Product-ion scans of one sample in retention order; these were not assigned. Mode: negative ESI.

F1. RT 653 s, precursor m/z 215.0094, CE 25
{214.9597, 6}; {215.0093, 999}; {215.0482, 6}; {215.0575, 7}; {215.1272, 10}

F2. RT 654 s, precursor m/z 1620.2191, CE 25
{85.8425, 24}; {85.9539, 26}; {224.0676, 23}; {255.2351, 24}; {281.2122, 26};
{281.2485, 999}; {281.2851, 24}; {282.2522, 287}; {283.2643, 350}; {284.2681, 81};
{301.2357, 45}; {508.3420, 64}; {772.4225, 26}; {772.5869, 847}; {773.5896, 762};
{832.6104, 35}; {833.6083, 50}

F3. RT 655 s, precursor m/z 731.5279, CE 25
{107.1304, 168}; {281.2479, 999}; {282.2497, 491}; {303.2321, 468}; {443.2685, 194};
{525.5066, 161}

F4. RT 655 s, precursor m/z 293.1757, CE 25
{193.1592, 125}; {220.1465, 189}; {221.1544, 704}; {221.1799, 28}; {236.0771, 27};
{236.1051, 999}; {236.1328, 25}; {249.1856, 62}; {293.1774, 563}

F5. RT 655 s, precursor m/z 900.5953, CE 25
{112.9846, 999}; {281.2491, 22}; {301.2137, 21}; {772.5936, 25}

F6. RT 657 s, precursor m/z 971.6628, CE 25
{85.0283, 255}; {95.0123, 127}; {99.0072, 115}; {103.0024, 83}; {113.0235, 999};
{175.0238, 248}; {270.2829, 88}; {279.2327, 137}; {601.7861, 103}; {675.2625, 97};
{780.6031, 138}; {795.6277, 367}; {971.6640, 840}

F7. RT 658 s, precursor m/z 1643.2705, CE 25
{78.9577, 33}; {88.4034, 37}; {168.0415, 44}; {281.2485, 77}; {283.2644, 34};
{301.1994, 31}; {301.2423, 45}; {772.5865, 91}; {795.6382, 999}; {796.6415, 28};
{855.6494, 24}

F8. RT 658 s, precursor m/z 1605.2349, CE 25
{198.9976, 48}; {237.7879, 56}; {279.2335, 50}; {283.2640, 444}; {284.2677, 117};
{301.2404, 145}; {327.2377, 52}; {331.2186, 62}; {331.2633, 999}; {332.2673, 289};
{480.3062, 65}; {547.0011, 48}; {616.8555, 47}; {768.5477, 51}; {794.5692, 630};
{795.5671, 451}; {881.4531, 53}; {949.3033, 57}

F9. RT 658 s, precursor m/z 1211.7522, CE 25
{78.9578, 185}; {80.0404, 50}; {119.0332, 47}; {152.9951, 999}; {278.9781, 48};
{279.2330, 451}; {305.2466, 163}; {415.2258, 233}; {433.2350, 248}; {459.2490, 102};
{618.9503, 47}; {695.4684, 121}; {721.4805, 191}; {1035.7462, 47}; {1176.0651, 51};
{1211.7482, 534}

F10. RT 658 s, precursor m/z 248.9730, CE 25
{248.9120, 7}; {248.9729, 999}; {249.0353, 9}; {249.1502, 6}

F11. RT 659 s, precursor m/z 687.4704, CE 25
{100.9595, 40}; {105.9148, 46}; {138.8190, 41}; {159.0840, 999}; {283.2635, 229};
{682.7281, 39}

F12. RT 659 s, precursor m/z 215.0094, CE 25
{214.9595, 7}; {215.0094, 999}; {215.0485, 6}; {215.0573, 6}; {215.1274, 11}

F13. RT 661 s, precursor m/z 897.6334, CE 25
{78.9421, 35}; {79.0999, 32}; {110.9350, 39}; {112.9846, 999}; {144.8931, 41};
{168.0409, 46}; {301.2368, 36}; {769.6298, 238}

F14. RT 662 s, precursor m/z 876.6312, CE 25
{152.9959, 37}; {279.2324, 63}; {281.2482, 280}; {283.2643, 100}; {301.2414, 32};
{327.2320, 23}; {480.3097, 25}; {744.5542, 133}; {808.5120, 20}; {816.6692, 52};
{876.6213, 999}

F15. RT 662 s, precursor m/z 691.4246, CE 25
{99.9247, 108}; {100.9323, 31}; {115.9198, 363}; {116.9276, 84}; {154.9434, 44};
{255.2317, 33}; {279.2315, 41}; {353.1432, 28}; {355.1068, 29}; {355.1581, 999};
{379.1580, 155}; {395.1529, 32}; {411.1848, 71}; {435.1850, 44}; {645.5322, 32};
{691.4216, 226}

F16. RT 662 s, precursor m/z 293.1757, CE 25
{193.1593, 117}; {220.1464, 172}; {221.1543, 748}; {236.1051, 999}; {249.1863, 66};
{293.1779, 575}

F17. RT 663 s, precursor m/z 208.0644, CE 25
{79.9564, 8}; {208.0644, 999}

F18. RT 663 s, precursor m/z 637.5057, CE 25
{81.1050, 260}; {131.0695, 251}; {301.2190, 420}; {375.0253, 225}; {505.3201, 412};
{507.7698, 306}; {586.3681, 257}; {591.5503, 999}

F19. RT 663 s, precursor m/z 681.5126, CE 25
{76.0572, 50}; {117.0359, 60}; {255.2327, 560}; {279.2329, 999}; {301.2324, 169}

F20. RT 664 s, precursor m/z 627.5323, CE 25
{91.0469, 262}; {92.8936, 254}; {124.0079, 242}; {141.8320, 274}; {148.9099, 222};
{301.2069, 414}; {489.6678, 321}; {627.5251, 999}

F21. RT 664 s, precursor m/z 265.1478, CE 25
{96.9590, 56}; {265.1477, 999}

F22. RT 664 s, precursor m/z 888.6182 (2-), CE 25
{78.9578, 20}; {152.9950, 289}; {279.2328, 999}; {280.2361, 204}; {415.2255, 164};
{416.2294, 42}; {461.2500, 41}; {461.7505, 36}; {489.2627, 21}; {592.3647, 123};
{592.8675, 158}; {593.3668, 33}; {905.5001, 50}; {906.5014, 43}

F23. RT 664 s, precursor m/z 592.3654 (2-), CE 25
{78.9577, 23}; {152.9949, 286}; {279.2328, 999}; {280.2362, 105}; {415.2254, 137};
{461.2458, 29}; {592.3681, 42}; {905.4961, 32}

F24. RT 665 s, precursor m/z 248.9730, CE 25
{112.9845, 59}; {154.9731, 6}; {248.9729, 999}

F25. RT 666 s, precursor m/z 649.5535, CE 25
{84.0078, 999}; {109.0326, 56}; {218.1105, 49}; {261.8859, 46}; {301.2096, 167};
{308.2945, 73}; {449.1213, 49}; {564.5335, 392}; {595.6808, 50}

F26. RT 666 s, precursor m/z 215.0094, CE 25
{214.9599, 8}; {215.0092, 999}; {215.0481, 5}; {215.0576, 6}; {215.1273, 9}

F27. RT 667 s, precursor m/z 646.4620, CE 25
{78.9176, 160}; {80.9156, 999}; {107.9781, 114}; {301.2123, 471}; {644.1481, 157}

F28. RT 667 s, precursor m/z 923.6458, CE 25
{112.9846, 999}; {152.9950, 134}; {255.2332, 77}; {279.2326, 68}; {282.3378, 50};
{301.2338, 71}; {720.1353, 46}; {720.7644, 50}; {736.0511, 48}; {795.6350, 196}

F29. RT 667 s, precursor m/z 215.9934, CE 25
{144.0078, 21}; {215.9930, 999}

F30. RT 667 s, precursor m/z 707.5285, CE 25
{78.8813, 21}; {116.0384, 26}; {117.0355, 62}; {279.2328, 999}; {280.2366, 59};
{281.2485, 727}; {282.2515, 32}; {301.2243, 24}; {381.2823, 24}; {399.2940, 45};
{661.4631, 43}; {661.5980, 27}

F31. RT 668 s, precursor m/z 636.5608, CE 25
{237.2225, 33}; {263.2379, 43}; {308.2933, 40}; {309.2811, 20}; {334.3114, 126};
{350.3054, 22}; {558.5264, 29}; {560.5425, 59}; {590.5508, 999}

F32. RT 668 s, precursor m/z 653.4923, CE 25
{87.0075, 540}; {88.0029, 999}; {144.9002, 163}; {301.2243, 477}; {310.0920, 145};
{418.1794, 142}; {635.5403, 261}

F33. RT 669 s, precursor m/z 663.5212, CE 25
{94.0644, 326}; {287.9549, 319}; {301.2149, 999}; {377.8270, 349}

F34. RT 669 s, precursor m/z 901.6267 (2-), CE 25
{152.9950, 265}; {279.2328, 999}; {280.2363, 185}; {415.2257, 162}; {416.2305, 39};
{461.2499, 42}; {461.7511, 36}; {592.3655, 118}; {592.8668, 148}; {593.3661, 25};
{905.4966, 49}; {906.4971, 35}

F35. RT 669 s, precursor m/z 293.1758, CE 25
{193.1593, 111}; {220.1465, 173}; {221.1543, 698}; {236.1051, 999}; {249.1857, 54};
{293.1778, 583}

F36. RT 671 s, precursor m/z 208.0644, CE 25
{79.9564, 9}; {208.0643, 999}

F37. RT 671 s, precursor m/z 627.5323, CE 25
{255.0596, 234}; {301.2250, 999}; {359.0203, 250}

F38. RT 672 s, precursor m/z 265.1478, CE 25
{96.9591, 56}; {265.1480, 999}

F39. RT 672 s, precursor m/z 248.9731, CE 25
{112.9847, 21}; {154.9727, 6}; {248.9732, 999}

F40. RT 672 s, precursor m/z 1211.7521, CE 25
{78.9578, 216}; {96.9681, 35}; {152.9951, 999}; {168.0293, 29}; {171.0065, 48};
{279.2331, 678}; {280.2368, 56}; {301.2175, 75}; {305.2478, 205}; {316.6641, 27};
{415.2267, 271}; {433.2359, 394}; {441.2392, 65}; {459.2508, 102}; {489.2577, 41};
{695.4595, 65}; {721.4807, 208}; {1211.7495, 567}

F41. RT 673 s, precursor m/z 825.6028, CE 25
{182.0578, 97}; {219.0654, 77}; {234.0895, 47}; {235.7382, 32}; {279.2316, 65};
{283.2650, 44}; {287.1286, 60}; {301.2086, 79}; {303.2337, 50}; {304.2379, 62};
{411.7933, 33}; {793.5798, 361}; {810.5827, 303}; {825.6073, 999}

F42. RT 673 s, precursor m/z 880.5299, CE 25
{112.9850, 49}; {281.2488, 999}; {283.2647, 298}; {329.2500, 34}; {480.3116, 57};
{744.5569, 950}; {812.5413, 150}; {820.5843, 26}

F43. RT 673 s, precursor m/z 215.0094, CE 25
{214.9597, 6}; {215.0093, 999}; {215.0486, 6}; {215.0577, 8}; {215.1279, 10}

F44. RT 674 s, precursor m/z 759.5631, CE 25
{83.8763, 72}; {101.0236, 104}; {113.0229, 102}; {161.0447, 248}; {227.1999, 118};
{255.2325, 999}; {257.8026, 73}; {274.7847, 71}; {279.2316, 126}; {281.2478, 548};
{282.2515, 296}; {283.2630, 170}; {291.9027, 69}; {301.2341, 387}; {475.3283, 171};
{709.9762, 79}

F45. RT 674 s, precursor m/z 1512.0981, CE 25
{140.0104, 26}; {196.0372, 23}; {281.2123, 32}; {281.2484, 999}; {283.2643, 365};
{301.2403, 34}; {303.2338, 40}; {480.3094, 68}; {744.5552, 567}; {766.5446, 35};
{1512.0880, 62}

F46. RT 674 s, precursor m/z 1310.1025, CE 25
{77.0397, 62}; {237.2682, 60}; {281.2487, 999}; {282.2521, 253}; {283.2646, 299};
{521.6488, 57}; {531.7816, 57}; {744.5572, 372}; {745.5630, 366}; {765.4838, 61};
{1078.9855, 56}

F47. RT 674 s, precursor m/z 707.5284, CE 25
{117.0352, 83}; {119.8343, 68}; {168.0453, 89}; {180.9868, 67}; {279.2329, 999};
{280.3516, 76}; {281.2480, 815}; {294.0986, 82}; {301.2264, 345}

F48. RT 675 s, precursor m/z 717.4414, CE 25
{99.9245, 94}; {100.9324, 31}; {115.9197, 441}; {116.9277, 76}; {154.9429, 40};
{255.2330, 32}; {279.2317, 39}; {281.2484, 77}; {282.2511, 46}; {301.1976, 24};
{301.2396, 48}; {379.1048, 23}; {379.1578, 371}; {381.1739, 999}; {395.1524, 31};
{435.1831, 37}; {437.2012, 49}; {717.4360, 234}

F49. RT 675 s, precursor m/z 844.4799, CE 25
{96.9592, 67}; {110.9343, 56}; {145.8454, 47}; {196.8945, 100}; {227.2113, 114};
{239.0550, 51}; {279.2332, 304}; {281.2495, 169}; {283.2647, 182}; {297.2802, 99};
{301.2064, 62}; {301.2399, 63}; {776.5587, 66}; {784.4361, 510}; {784.6211, 368};
{812.4117, 51}; {826.4737, 104}; {844.4782, 999}

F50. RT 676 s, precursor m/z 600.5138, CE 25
{103.6812, 954}; {107.4045, 999}; {153.5422, 999}; {246.4417, 929}; {276.3894, 877};
{292.0852, 914}

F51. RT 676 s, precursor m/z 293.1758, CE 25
{193.1590, 103}; {208.0655, 20}; {220.1465, 182}; {221.1290, 21}; {221.1543, 712};
{236.1050, 999}; {249.1856, 62}; {293.1778, 739}

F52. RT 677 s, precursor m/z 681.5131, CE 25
{113.0234, 938}; {139.8674, 313}; {141.1621, 346}; {227.0977, 304}; {255.2338, 738};
{279.2331, 999}; {301.2007, 668}; {301.2376, 639}; {309.8567, 373}

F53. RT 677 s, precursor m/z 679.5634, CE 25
{83.0780, 214}; {112.9843, 999}; {155.9814, 237}; {301.2358, 526}

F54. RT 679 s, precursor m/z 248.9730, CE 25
{112.9844, 12}; {248.9729, 999}

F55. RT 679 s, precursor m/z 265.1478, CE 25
{96.9590, 55}; {265.1477, 999}

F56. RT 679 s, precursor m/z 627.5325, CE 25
{146.8917, 280}; {168.0341, 276}; {197.2138, 296}; {203.0351, 379}; {301.2146, 999};
{616.0217, 288}; {627.5334, 602}

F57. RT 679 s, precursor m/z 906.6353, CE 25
{283.2653, 7}; {301.2092, 9}; {307.2633, 23}; {770.5695, 26}; {906.6349, 999}

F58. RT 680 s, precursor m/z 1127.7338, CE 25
{76.9035, 23}; {152.9938, 28}; {225.0936, 25}; {229.1943, 68}; {263.3161, 25};
{279.1220, 25}; {279.2323, 213}; {280.2358, 104}; {283.2430, 361}; {284.2464, 177};
{313.0780, 27}; {327.2326, 999}; {328.2361, 396}; {377.2352, 28}; {394.0497, 24};
{566.0939, 28}

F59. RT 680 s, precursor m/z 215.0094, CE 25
{214.9603, 9}; {215.0093, 999}; {215.0479, 6}; {215.0579, 6}; {215.1279, 11}

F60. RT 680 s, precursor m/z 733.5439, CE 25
{103.9658, 322}; {110.9296, 329}; {139.8774, 324}; {140.9836, 310}; {144.8943, 423};
{168.0408, 360}; {301.2096, 999}; {361.8207, 359}; {525.3232, 317}; {596.4847, 461}

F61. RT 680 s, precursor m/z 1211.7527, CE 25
{78.9580, 245}; {104.9839, 33}; {144.8746, 34}; {152.9949, 999}; {177.9262, 41};
{229.1594, 64}; {262.2766, 36}; {279.2327, 449}; {305.2491, 161}; {415.2251, 273};
{433.2355, 480}; {459.2543, 100}; {555.4470, 40}; {593.6271, 41}; {721.4821, 192};
{755.2632, 36}; {1064.4862, 42}; {1211.7516, 609}

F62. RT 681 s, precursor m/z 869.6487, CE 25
{112.9848, 341}; {144.8879, 121}; {168.0406, 161}; {277.7426, 125}; {301.2311, 558};
{308.8807, 118}; {331.2637, 387}; {332.2670, 249}; {439.4798, 132}; {809.6490, 999}

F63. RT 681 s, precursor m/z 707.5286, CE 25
{110.9181, 232}; {158.1973, 197}; {279.2310, 999}; {281.2496, 630}; {283.2638, 928};
{301.2368, 643}; {661.5997, 285}

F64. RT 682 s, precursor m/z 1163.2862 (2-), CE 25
{98.2632, 67}; {105.3622, 50}; {136.9155, 54}; {152.9955, 136}; {168.0404, 70};
{180.5712, 55}; {261.2689, 59}; {301.2205, 171}; {385.7348, 62}; {505.7068, 52};
{783.6383, 999}; {784.6459, 588}; {843.6443, 56}; {847.5049, 59}; {959.1676, 52};
{1479.7875, 59}; {1482.9338, 90}; {1483.8971, 113}

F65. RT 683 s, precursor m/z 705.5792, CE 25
{112.9847, 999}; {265.2466, 330}; {301.2193, 429}; {436.0633, 372}; {623.9231, 369}

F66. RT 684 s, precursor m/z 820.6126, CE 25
{78.9579, 22}; {168.0430, 71}; {255.2328, 442}; {269.2484, 206}; {279.2328, 22};
{283.2632, 215}; {297.2794, 282}; {303.2318, 158}; {305.2477, 37}; {329.2492, 27};
{337.3112, 64}; {357.2783, 32}; {752.5609, 28}; {758.6239, 64}; {759.6242, 83};
{760.6191, 999}; {788.4359, 24}

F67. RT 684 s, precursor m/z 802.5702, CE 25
{115.9196, 177}; {158.9745, 149}; {196.0381, 21}; {229.1963, 67}; {255.2325, 267};
{279.2329, 734}; {281.2475, 28}; {283.2426, 379}; {283.2757, 21}; {297.2236, 27};
{301.2067, 27}; {327.2327, 999}; {474.3337, 106}; {480.3086, 44}; {492.3461, 344};
{742.5400, 414}; {756.6260, 21}; {802.5770, 557}

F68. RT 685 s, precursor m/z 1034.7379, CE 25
{89.0236, 135}; {101.0231, 188}; {108.0379, 81}; {112.9854, 95}; {113.0234, 125};
{161.0444, 131}; {179.0565, 257}; {229.9872, 98}; {381.8598, 88}; {664.6168, 105};
{749.2152, 93}; {954.0096, 112}; {988.7278, 999}

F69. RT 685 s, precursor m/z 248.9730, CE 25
{112.9846, 18}; {248.9728, 999}

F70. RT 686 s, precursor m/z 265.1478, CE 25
{96.9590, 60}; {265.1477, 999}

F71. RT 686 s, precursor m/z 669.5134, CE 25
{170.8367, 513}; {301.2036, 999}; {301.2433, 848}; {628.3304, 455}; {628.9689, 463}

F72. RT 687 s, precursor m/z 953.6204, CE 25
{112.9846, 999}; {180.9725, 93}; {192.9822, 30}; {225.2734, 33}; {709.0937, 36};
{757.6227, 262}; {885.5484, 62}

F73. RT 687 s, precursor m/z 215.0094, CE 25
{214.9610, 5}; {215.0092, 999}; {215.0480, 5}; {215.0585, 8}; {215.1273, 11}

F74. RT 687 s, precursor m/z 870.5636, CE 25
{78.9583, 21}; {96.9590, 34}; {112.9844, 63}; {168.0425, 32}; {229.1957, 45};
{283.2427, 342}; {301.2343, 56}; {327.2328, 999}; {474.3365, 70}; {492.3451, 302};
{802.5765, 913}; {810.6572, 357}

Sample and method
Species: Mus musculus
Mass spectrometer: Thermo Q Exactive Plus Orbitrap
Preparation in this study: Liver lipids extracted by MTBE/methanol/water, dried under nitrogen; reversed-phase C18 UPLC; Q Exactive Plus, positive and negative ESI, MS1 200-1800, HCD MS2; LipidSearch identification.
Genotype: wild type
Method: negative mode, reversed phase C18
Treatment: 24 h fasting then N-acetylcysteine
Material: liver
Time: 3 h NAC
Study: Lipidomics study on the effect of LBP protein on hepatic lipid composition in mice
